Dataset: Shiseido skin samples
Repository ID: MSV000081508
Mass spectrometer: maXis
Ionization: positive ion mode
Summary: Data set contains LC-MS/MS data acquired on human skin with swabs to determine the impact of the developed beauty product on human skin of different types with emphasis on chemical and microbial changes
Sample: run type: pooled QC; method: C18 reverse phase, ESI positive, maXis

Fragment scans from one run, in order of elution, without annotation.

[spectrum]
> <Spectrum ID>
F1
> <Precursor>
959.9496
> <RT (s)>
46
m/z | Abund
957.9844 | 100
902.1194 | 29
874.0649 | 42
854.1794 | 26
853.9476 | 32
825.9705 | 47
807.9519 | 40
738.6815 | 21
720.8057 | 33
702.6909 | 44
667.9005 | 33
605.1935 | 29
469.9208 | 29
320.1647 | 26

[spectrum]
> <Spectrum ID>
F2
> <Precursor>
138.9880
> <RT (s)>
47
m/z | Abund
138.9902 | 100
120.9961 | 27
120.9791 | 67
102.9690 | 69
96.0788 | 13
84.9590 | 79

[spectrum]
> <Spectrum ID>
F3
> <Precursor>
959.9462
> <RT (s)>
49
m/z | Abund
958.0179 | 100
922.0167 | 24
876.6323 | 39
780.7242 | 40
780.6363 | 19
695.7264 | 37
680.8685 | 76
630.2181 | 14
590.9642 | 43
581.9172 | 17
530.7133 | 58
507.4926 | 57
425.9361 | 74
398.4514 | 15
372.7857 | 14
355.9117 | 40

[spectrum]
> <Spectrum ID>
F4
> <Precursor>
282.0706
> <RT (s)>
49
m/z | Abund
282.0742 | 100
265.2619 | 4
264.9048 | 5
245.8913 | 7
239.0898 | 12
238.2679 | 6
238.0878 | 80
234.9831 | 10
234.9294 | 5
234.7370 | 3
228.0606 | 7
226.9006 | 4
224.0629 | 5
212.9487 | 3
211.0606 | 8
210.2182 | 3
210.0760 | 5
210.0557 | 6
209.0387 | 7
182.0609 | 26
167.0668 | 7
99.0790 | 6

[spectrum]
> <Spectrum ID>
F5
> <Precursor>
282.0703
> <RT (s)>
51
m/z | Abund
265.0269 | 40
264.9137 | 38
263.9151 | 29
263.0135 | 28
247.2474 | 22
245.8888 | 21
239.0794 | 8
238.0844 | 100
210.0835 | 23
209.8697 | 21
209.0278 | 26
195.9077 | 30
182.0540 | 30

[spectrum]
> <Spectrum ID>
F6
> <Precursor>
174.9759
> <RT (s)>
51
m/z | Abund
174.9784 | 100
161.0089 | 17
156.9790 | 40
144.1381 | 6
115.0376 | 41
99.0428 | 24

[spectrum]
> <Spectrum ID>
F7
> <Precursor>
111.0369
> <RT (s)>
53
m/z | Abund
99.0120 | 16
98.9984 | 20
98.9305 | 12
98.8701 | 33
97.0316 | 67
96.0078 | 100
92.9612 | 80
88.0246 | 96

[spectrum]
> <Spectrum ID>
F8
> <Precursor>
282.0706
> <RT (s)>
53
m/z | Abund
282.0745 | 100
265.2106 | 6
263.9315 | 8
263.9029 | 9
244.8440 | 3
239.1479 | 5
239.0801 | 6
238.0854 | 20
224.0261 | 9
211.9375 | 3
210.0869 | 17
193.9893 | 6
182.0999 | 14
182.0797 | 5
182.0524 | 12
169.0150 | 9
150.0222 | 12
134.9730 | 6

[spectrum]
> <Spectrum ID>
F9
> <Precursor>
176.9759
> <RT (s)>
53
m/z | Abund
176.9725 | 100
159.9668 | 25
158.0094 | 20
149.0198 | 18
148.9697 | 20
128.9477 | 21
125.9861 | 25
101.0592 | 13

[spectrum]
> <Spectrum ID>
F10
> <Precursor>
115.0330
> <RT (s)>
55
m/z | Abund
115.0349 | 100
114.7913 | 3
114.0931 | 18

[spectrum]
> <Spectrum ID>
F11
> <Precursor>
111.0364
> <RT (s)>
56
m/z | Abund
100.0285 | 99
99.8726 | 35
97.0259 | 87
79.0162 | 100

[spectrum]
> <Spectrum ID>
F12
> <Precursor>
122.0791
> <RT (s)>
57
m/z | Abund
122.0802 | 100
105.0326 | 5
105.0004 | 8
104.0748 | 7
103.0402 | 8
102.9684 | 10
84.9579 | 21

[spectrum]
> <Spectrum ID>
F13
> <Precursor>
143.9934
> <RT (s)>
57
m/z | Abund
143.9938 | 37
134.9778 | 58
133.9769 | 56
126.9947 | 52
126.0920 | 66
125.9765 | 52
106.9606 | 55
102.9719 | 100
88.9484 | 49
85.0327 | 56
84.9548 | 59

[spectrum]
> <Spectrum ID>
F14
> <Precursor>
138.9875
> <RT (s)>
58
m/z | Abund
138.9906 | 60
120.9807 | 100
102.9908 | 8
102.9691 | 68
84.9575 | 43

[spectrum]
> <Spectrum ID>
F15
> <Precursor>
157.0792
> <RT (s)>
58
m/z | Abund
157.0818 | 100
142.9901 | 16
115.9673 | 15
111.0804 | 4
84.9577 | 9

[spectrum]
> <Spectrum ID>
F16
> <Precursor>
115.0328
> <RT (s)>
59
m/z | Abund
115.0362 | 100
114.9683 | 22
114.0920 | 18

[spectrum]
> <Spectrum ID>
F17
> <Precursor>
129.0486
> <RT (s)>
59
m/z | Abund
129.0524 | 100
118.0333 | 26
118.0066 | 24
111.0800 | 19

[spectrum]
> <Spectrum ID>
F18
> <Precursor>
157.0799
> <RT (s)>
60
m/z | Abund
157.0826 | 100
134.9738 | 14
133.9802 | 12
130.0867 | 7
130.0652 | 8
115.9920 | 5
84.9561 | 9

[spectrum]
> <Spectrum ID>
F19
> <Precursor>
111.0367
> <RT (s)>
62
m/z | Abund
105.0118 | 52
101.1273 | 9
99.0112 | 50
97.0259 | 100
87.0033 | 42

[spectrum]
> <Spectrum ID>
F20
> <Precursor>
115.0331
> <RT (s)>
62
m/z | Abund
115.0905 | 32
115.0648 | 15
115.0352 | 100
114.0904 | 48

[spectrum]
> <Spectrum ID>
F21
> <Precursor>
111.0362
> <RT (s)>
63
m/z | Abund
100.0335 | 87
93.0206 | 100
88.0235 | 54
87.0025 | 68
79.0173 | 43

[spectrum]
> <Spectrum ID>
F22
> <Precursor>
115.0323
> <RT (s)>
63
m/z | Abund
98.0653 | 84
97.1147 | 31
96.0447 | 100

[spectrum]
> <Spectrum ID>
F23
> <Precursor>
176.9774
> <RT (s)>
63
m/z | Abund
176.9758 | 100
167.0179 | 17
159.9725 | 31
158.9624 | 36
149.0099 | 29
125.0008 | 31

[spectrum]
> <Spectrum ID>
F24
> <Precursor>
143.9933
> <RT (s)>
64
m/z | Abund
143.9957 | 80
106.9694 | 87
98.9997 | 73
97.0334 | 100
91.1144 | 36
84.9601 | 99

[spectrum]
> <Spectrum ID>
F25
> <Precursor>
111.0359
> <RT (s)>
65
m/z | Abund
99.0138 | 51
97.1251 | 9
97.0125 | 44
90.9989 | 53
88.0244 | 98
87.0001 | 34
79.0184 | 100

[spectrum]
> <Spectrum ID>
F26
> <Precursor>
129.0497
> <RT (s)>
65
m/z | Abund
129.0503 | 100
104.5516 | 18
87.0553 | 22

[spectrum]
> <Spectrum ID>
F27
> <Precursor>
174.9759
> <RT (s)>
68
m/z | Abund
159.1106 | 9
158.0040 | 40
156.9647 | 100
149.0057 | 25
130.9014 | 18
125.0016 | 35
116.0377 | 38
115.0377 | 77

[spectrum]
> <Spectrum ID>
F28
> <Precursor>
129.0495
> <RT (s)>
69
m/z | Abund
129.0507 | 100
114.0283 | 26
92.9695 | 29

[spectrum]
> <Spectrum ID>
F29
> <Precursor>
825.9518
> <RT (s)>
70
m/z | Abund
825.9622 | 100
822.0167 | 13
695.9379 | 19
694.9717 | 7
693.9490 | 16
687.7311 | 10
671.9073 | 9
665.0458 | 7
585.7263 | 6
581.9691 | 12
581.9275 | 12
570.7944 | 14
569.2785 | 7
560.9577 | 5
554.2721 | 14
469.9136 | 6
461.3249 | 17
335.9001 | 6
329.9828 | 8
317.8885 | 10
263.9126 | 9
254.9711 | 12

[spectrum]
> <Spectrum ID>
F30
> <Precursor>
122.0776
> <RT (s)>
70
m/z | Abund
122.0803 | 100
111.0401 | 3
104.9966 | 7
104.0704 | 24
102.9701 | 17
100.0281 | 9
97.9930 | 8
87.9716 | 8
86.9651 | 10
84.9561 | 8

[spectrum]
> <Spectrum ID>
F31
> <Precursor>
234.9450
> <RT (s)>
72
m/z | Abund
232.0081 | 36
225.8867 | 62
217.1025 | 53
217.0105 | 27
216.2044 | 81
216.0488 | 100
213.9209 | 61
199.9297 | 69
192.0949 | 73
165.0056 | 96

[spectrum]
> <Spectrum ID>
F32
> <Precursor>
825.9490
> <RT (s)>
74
m/z | Abund
822.9988 | 54
821.9982 | 86
788.1896 | 58
754.6680 | 72
695.9398 | 43
693.9414 | 66
665.2684 | 71
657.7723 | 49
561.9175 | 66
515.9525 | 90
489.9570 | 47
488.9176 | 77
449.9462 | 62
448.9344 | 56
290.9869 | 80
290.0501 | 50
274.1924 | 49
266.8885 | 45
263.9051 | 51
261.9042 | 87
247.8869 | 100
247.0381 | 57

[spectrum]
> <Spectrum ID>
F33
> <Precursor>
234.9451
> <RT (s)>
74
m/z | Abund
219.1592 | 79
217.1024 | 41
206.0599 | 55
202.9353 | 57
201.0320 | 100
173.0782 | 47
152.9503 | 83

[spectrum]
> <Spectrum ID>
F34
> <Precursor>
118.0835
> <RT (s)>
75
m/z | Abund
118.0849 | 100
99.0444 | 23

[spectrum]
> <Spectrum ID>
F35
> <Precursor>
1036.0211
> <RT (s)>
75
m/z | Abund
945.0026 | 11
944.9649 | 6
944.0098 | 100
943.8994 | 11
940.6447 | 8
900.2728 | 9
877.6691 | 13
810.6594 | 8
803.7342 | 6
802.5476 | 5
801.7351 | 6
796.7042 | 19
788.7083 | 5
759.6214 | 9
709.2363 | 7
678.6930 | 10
572.5201 | 11
572.0057 | 19
517.8713 | 13
256.1268 | 5
115.0542 | 17
115.0352 | 45

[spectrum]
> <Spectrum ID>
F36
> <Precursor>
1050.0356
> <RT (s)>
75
m/z | Abund
977.3716 | 14
947.6125 | 11
929.6379 | 7
923.1269 | 11
881.7267 | 19
824.8105 | 9
798.8168 | 12
786.2945 | 4
741.8106 | 7
735.9532 | 12
712.7235 | 13
580.4808 | 4
442.0885 | 17
433.9513 | 9
331.1215 | 8
192.8972 | 4
131.0565 | 20
129.0746 | 22
129.0514 | 100

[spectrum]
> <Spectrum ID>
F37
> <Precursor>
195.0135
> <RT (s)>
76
m/z | Abund
195.0152 | 41
179.1045 | 11
178.9772 | 21
177.0291 | 17
176.9774 | 100
175.9688 | 14
151.0934 | 16
149.0105 | 38
134.0578 | 20
131.0018 | 15
104.9690 | 19
84.9589 | 27

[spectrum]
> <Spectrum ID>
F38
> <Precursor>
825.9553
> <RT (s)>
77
m/z | Abund
772.8964 | 39
732.7450 | 46
711.9628 | 40
694.9379 | 38
672.2214 | 76
611.5064 | 58
585.7660 | 52
581.9248 | 92
578.6799 | 40
527.8597 | 53
470.8969 | 51
467.7583 | 49
449.9214 | 51
355.9084 | 33
304.9183 | 44
266.8860 | 33
265.8973 | 33
263.9033 | 100
254.9650 | 67
247.8805 | 44
244.8736 | 45
209.0923 | 33

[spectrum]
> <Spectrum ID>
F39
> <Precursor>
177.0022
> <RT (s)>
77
m/z | Abund
177.0055 | 33
167.0226 | 100
164.9696 | 38
159.9694 | 55
159.0823 | 61
158.0016 | 30
149.0324 | 57
116.9746 | 53

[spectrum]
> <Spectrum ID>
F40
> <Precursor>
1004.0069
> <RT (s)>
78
m/z | Abund
951.0145 | 9
944.9888 | 11
944.0547 | 25
943.9919 | 100
921.9990 | 8
894.5630 | 8
887.5911 | 13
741.1168 | 9
718.7277 | 7
654.8207 | 12
545.9619 | 7
536.9197 | 8
507.8936 | 15
275.1882 | 4
157.0880 | 14
80.9474 | 21

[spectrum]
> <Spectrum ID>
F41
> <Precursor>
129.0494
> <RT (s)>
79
m/z | Abund
129.0494 | 100
127.0340 | 18
116.9377 | 16

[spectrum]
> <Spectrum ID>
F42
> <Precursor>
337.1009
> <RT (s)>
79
m/z | Abund
337.1021 | 100
326.9497 | 22
290.9005 | 19
282.9126 | 30
280.9249 | 19
278.9529 | 30
273.0826 | 14
263.0040 | 33
258.9029 | 12
256.0171 | 8

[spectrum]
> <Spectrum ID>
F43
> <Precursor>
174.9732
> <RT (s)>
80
m/z | Abund
174.9750 | 100
167.0149 | 5
157.9987 | 15
149.0442 | 18
148.0579 | 16
139.9627 | 27
138.9649 | 18
129.0199 | 20
115.0339 | 28
114.0406 | 36

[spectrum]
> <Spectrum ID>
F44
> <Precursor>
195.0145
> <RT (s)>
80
m/z | Abund
195.0173 | 32
177.0169 | 21
176.9788 | 100
174.9849 | 17
165.9854 | 16
158.9825 | 15
158.9652 | 20
149.0066 | 23
140.9550 | 15
130.9974 | 15

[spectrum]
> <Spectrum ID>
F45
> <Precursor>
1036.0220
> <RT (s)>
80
m/z | Abund
946.0066 | 14
945.9667 | 10
944.9675 | 17
944.2812 | 12
944.0825 | 18
943.9916 | 100
922.0054 | 23
826.6360 | 13
823.5725 | 4
806.8041 | 11
794.7328 | 14
738.6490 | 9
720.8968 | 10
677.7156 | 12
647.7671 | 17
625.9354 | 14
526.5067 | 32
415.7343 | 9
404.3211 | 4
298.7384 | 4
115.0383 | 19

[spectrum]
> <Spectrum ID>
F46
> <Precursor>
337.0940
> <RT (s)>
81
m/z | Abund
335.1723 | 100
320.8586 | 84
249.0960 | 71
186.9583 | 72

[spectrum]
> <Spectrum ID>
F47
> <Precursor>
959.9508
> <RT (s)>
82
m/z | Abund
959.9570 | 100
958.0034 | 3
892.5651 | 4
877.4955 | 2
838.6537 | 7
831.7609 | 11
825.9725 | 6
801.2638 | 8
720.8076 | 7
672.0233 | 2
634.6667 | 4
600.3685 | 9
592.9509 | 2
537.6939 | 2
467.9267 | 4
452.9464 | 3
448.3637 | 4
356.9569 | 4
331.2321 | 2
241.2847 | 2
187.0614 | 8

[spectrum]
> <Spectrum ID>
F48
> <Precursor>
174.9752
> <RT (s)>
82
m/z | Abund
169.9965 | 54
156.9592 | 100
131.9717 | 66
125.0004 | 56

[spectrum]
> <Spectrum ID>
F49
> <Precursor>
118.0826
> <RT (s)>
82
m/z | Abund
118.0851 | 100
99.2433 | 7

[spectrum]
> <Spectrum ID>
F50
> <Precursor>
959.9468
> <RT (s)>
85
m/z | Abund
959.9584 | 100
958.0060 | 47
937.7839 | 3
878.8516 | 5
826.9567 | 17
784.1553 | 8
782.2219 | 10
771.6815 | 8
692.0119 | 10
382.3747 | 11
305.0493 | 3

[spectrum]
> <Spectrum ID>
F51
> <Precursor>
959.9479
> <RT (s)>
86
m/z | Abund
957.9745 | 100
949.9935 | 56
929.9120 | 28
910.1077 | 64
892.8099 | 29
827.2017 | 53
816.6245 | 33
759.1688 | 73
713.9456 | 63
654.7392 | 56
622.0274 | 42
614.7321 | 66
607.7562 | 43
602.9250 | 39
600.5024 | 28
599.9620 | 74
599.0133 | 39
592.7388 | 37
559.9455 | 68
488.7496 | 50
377.9283 | 72
353.9161 | 56

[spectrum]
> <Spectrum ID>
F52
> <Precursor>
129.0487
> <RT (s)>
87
m/z | Abund
129.0496 | 100

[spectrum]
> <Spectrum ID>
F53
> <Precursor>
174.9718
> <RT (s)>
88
m/z | Abund
174.9700 | 100
158.0022 | 20
150.9802 | 21
148.0447 | 25
138.9644 | 17
115.0355 | 43
86.0930 | 34

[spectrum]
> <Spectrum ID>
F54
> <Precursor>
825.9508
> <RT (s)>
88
m/z | Abund
723.0912 | 27
715.7928 | 33
711.7015 | 19
694.3091 | 26
693.9490 | 100
677.9910 | 22
664.7234 | 23
622.7431 | 36
583.9419 | 25
581.9365 | 25
539.9200 | 25
474.9079 | 26
452.2539 | 12
451.9045 | 41
447.9214 | 51
398.7908 | 67
357.9091 | 23
355.9063 | 27
266.8763 | 30
256.9277 | 31
245.8867 | 26
229.9201 | 23

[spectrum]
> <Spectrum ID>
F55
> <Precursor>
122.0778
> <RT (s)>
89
m/z | Abund
122.0791 | 100
104.0693 | 21
91.0258 | 14
86.9951 | 7
86.9570 | 12

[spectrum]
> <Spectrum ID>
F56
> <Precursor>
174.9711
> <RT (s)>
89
m/z | Abund
157.9968 | 80
156.9757 | 56
132.0305 | 48
115.0343 | 76
106.9882 | 100

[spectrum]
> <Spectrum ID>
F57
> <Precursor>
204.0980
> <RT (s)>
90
m/z | Abund
204.1011 | 100
199.1451 | 14
189.0884 | 17
187.0348 | 12
186.9837 | 8
184.9703 | 29
177.1120 | 10
177.0591 | 9
176.1278 | 12
176.1063 | 23
113.9599 | 14

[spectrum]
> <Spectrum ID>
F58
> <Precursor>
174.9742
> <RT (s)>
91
m/z | Abund
174.9724 | 100
164.9645 | 34
159.0991 | 18
130.0869 | 10
115.0257 | 18
114.0809 | 17
106.9908 | 31

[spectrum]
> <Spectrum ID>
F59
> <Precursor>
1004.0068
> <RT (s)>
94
m/z | Abund
987.1371 | 4
945.0250 | 8
944.9772 | 7
943.9896 | 100
927.4724 | 8
923.0046 | 8
922.0105 | 14
803.3126 | 11
796.9046 | 9
790.0160 | 10
777.8357 | 12
697.6486 | 16
658.7759 | 10
621.3397 | 4
563.9526 | 13
540.3580 | 4
157.0761 | 14

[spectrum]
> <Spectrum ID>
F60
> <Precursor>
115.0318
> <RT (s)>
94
m/z | Abund
115.0354 | 100
100.0296 | 26

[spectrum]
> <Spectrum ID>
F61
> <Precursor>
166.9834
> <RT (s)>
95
m/z | Abund
151.0974 | 62
150.9559 | 82
148.9774 | 81
131.9795 | 43
130.9593 | 53
125.1010 | 15
125.0606 | 100
106.0230 | 63

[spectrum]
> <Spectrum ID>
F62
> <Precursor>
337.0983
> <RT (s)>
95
m/z | Abund
337.1015 | 100
335.2581 | 8
335.1859 | 19
334.8887 | 18
308.9015 | 16
300.9724 | 12
278.9055 | 19
277.1795 | 13
267.2098 | 18
263.0729 | 13
263.0007 | 18
249.1045 | 24
244.9833 | 23
232.8503 | 14
101.0551 | 28

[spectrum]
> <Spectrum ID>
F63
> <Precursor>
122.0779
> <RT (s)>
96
m/z | Abund
122.0813 | 100
105.0037 | 16
104.9452 | 9
104.0680 | 23
88.0245 | 6
86.9883 | 8
84.9581 | 14
